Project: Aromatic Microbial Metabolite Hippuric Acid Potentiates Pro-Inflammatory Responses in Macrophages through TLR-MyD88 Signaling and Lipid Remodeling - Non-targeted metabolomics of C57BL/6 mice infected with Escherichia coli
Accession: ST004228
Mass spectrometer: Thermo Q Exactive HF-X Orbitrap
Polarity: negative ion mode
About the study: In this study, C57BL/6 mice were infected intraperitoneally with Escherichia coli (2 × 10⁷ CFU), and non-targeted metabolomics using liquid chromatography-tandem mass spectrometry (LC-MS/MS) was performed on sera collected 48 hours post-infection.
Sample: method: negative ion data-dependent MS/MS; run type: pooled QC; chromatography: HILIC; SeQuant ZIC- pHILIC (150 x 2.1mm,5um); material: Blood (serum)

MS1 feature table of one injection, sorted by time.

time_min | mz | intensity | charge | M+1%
2.81 | 425.232 | 5.7e5 | - | -
2.81 | 101.821 | 5.5e5 | - | -
2.81 | 128.035 | 5.1e5 | - | -
2.81 | 583.313 | 5.0e5 | - | -
2.81 | 113.061 | 4.7e5 | - | -
2.81 | 230.103 | 4.5e5 | - | -
2.81 | 159.066 | 4.4e5 | - | -
2.81 | 227.129 | 4.4e5 | - | -
2.81 | 101.822 | 4.2e5 | - | -
2.82 | 309.102 | 3.7e6 | - | -
2.82 | 477.739 | 3.4e6 | 2 | 47
2.82 | 443.156 | 3.4e6 | 1 | 28
2.82 | 267.124 | 2.5e6 | - | -
2.82 | 215.073 | 2.2e6 | - | -
2.82 | 121.076 | 2.0e6 | - | -
2.82 | 213.002 | 1.7e6 | - | -
2.82 | 243.160 | 1.7e6 | - | -
2.82 | 345.138 | 1.2e6 | - | -
2.82 | 381.228 | 1.2e6 | - | -
2.82 | 116.051 | 1.1e6 | - | -
2.82 | 174.056 | 1.0e6 | - | -
2.82 | 229.058 | 8.2e5 | - | -
2.82 | 291.125 | 8.1e5 | - | -
2.82 | 414.236 | 7.3e5 | - | -
2.82 | 113.024 | 7.3e5 | - | -
2.82 | 213.000 | 7.1e5 | - | -
2.82 | 402.102 | 6.9e5 | - | -
2.82 | 215.093 | 6.8e5 | - | -
2.82 | 223.134 | 6.2e5 | - | -
2.82 | 423.276 | 5.7e5 | - | -
2.82 | 272.169 | 5.5e5 | - | -
2.82 | 80.965 | 5.2e5 | - | -
2.82 | 379.213 | 5.0e5 | - | -
2.82 | 241.145 | 4.9e5 | - | -
2.82 | 111.009 | 4.5e5 | - | -
2.82 | 275.104 | 4.5e5 | - | -
2.82 | 229.145 | 4.5e5 | - | -
2.82 | 489.282 | 4.3e5 | - | -
2.82 | 218.997 | 4.3e5 | - | -
2.82 | 437.259 | 4.0e5 | - | -
2.82 | 578.311 | 3.8e5 | - | -
2.83 | 241.093 | 2.5e6 | - | -
2.83 | 129.019 | 1.8e6 | - | -
2.83 | 226.987 | 1.1e6 | - | -
2.83 | 219.095 | 1.0e6 | - | -
2.83 | 279.996 | 8.0e5 | - | -
2.83 | 132.045 | 6.4e5 | - | -
2.83 | 141.092 | 5.5e5 | - | -
2.83 | 707.337 | 4.4e5 | - | -
2.83 | 243.992 | 3.9e5 | - | -
2.84 | 175.072 | 5.3e6 | 1 | 6
2.84 | 241.083 | 2.2e6 | - | -
2.84 | 210.044 | 1.3e6 | - | -
2.84 | 122.025 | 8.4e5 | - | -
2.84 | 237.113 | 5.3e5 | - | -
2.84 | 341.009 | 4.3e5 | - | -
2.84 | 351.158 | 4.3e5 | - | -
2.85 | 160.070 | 3.4e6 | 2 | 13
2.85 | 321.148 | 2.2e6 | 1 | 14
2.85 | 113.036 | 2.0e6 | - | -
2.85 | 528.280 | 1.3e6 | - | -
2.85 | 103.004 | 9.2e5 | - | -
2.85 | 138.056 | 8.0e5 | - | -
2.85 | 241.181 | 7.1e5 | - | -
2.85 | 429.177 | 5.2e5 | - | -
2.85 | 482.240 | 4.1e5 | - | -
2.86 | 110.976 | 3.6e6 | - | -
2.86 | 78.959 | 1.5e6 | - | -
2.86 | 214.085 | 1.2e6 | 2 | 22
2.86 | 87.013 | 4.0e5 | - | -
2.88 | 208.029 | 9.9e5 | - | -
2.88 | 404.193 | 6.2e5 | - | -
2.89 | 153.019 | 7.6e5 | - | -
2.91 | 204.067 | 2.8e6 | - | -
2.91 | 86.773 | 6.4e5 | - | -
2.91 | 86.025 | 5.3e5 | - | -
2.92 | 87.246 | 6.6e5 | - | -
2.92 | 263.060 | 5.4e5 | - | -
2.93 | 195.033 | 1.4e6 | - | -
2.93 | 381.178 | 7.6e5 | - | -
2.93 | 275.089 | 5.0e5 | - | -
2.93 | 114.069 | 4.4e5 | - | -
2.93 | 158.893 | 4.3e5 | - | -
2.96 | 115.076 | 4.7e6 | - | -
2.96 | 231.078 | 8.5e5 | - | -
2.96 | 186.056 | 5.0e5 | - | -
2.98 | 101.061 | 4.8e6 | - | -
2.98 | 138.020 | 4.5e6 | - | -
2.98 | 378.242 | 3.4e6 | 1 | 18
2.98 | 82.954 | 5.6e5 | - | -
2.98 | 229.145 | 4.5e5 | - | -
2.99 | 117.929 | 4.4e6 | - | -
2.99 | 162.893 | 1.2e6 | - | -
2.99 | 130.931 | 5.1e5 | - | -
2.99 | 164.896 | 4.9e5 | - | -
3.01 | 157.123 | 5.3e6 | - | -
3.01 | 73.030 | 3.6e6 | - | -
3.01 | 101.024 | 2.5e6 | 1 | 4
3.01 | 194.906 | 2.1e6 | - | -
3.02 | 380.257 | 5.9e5 | 1 | 26
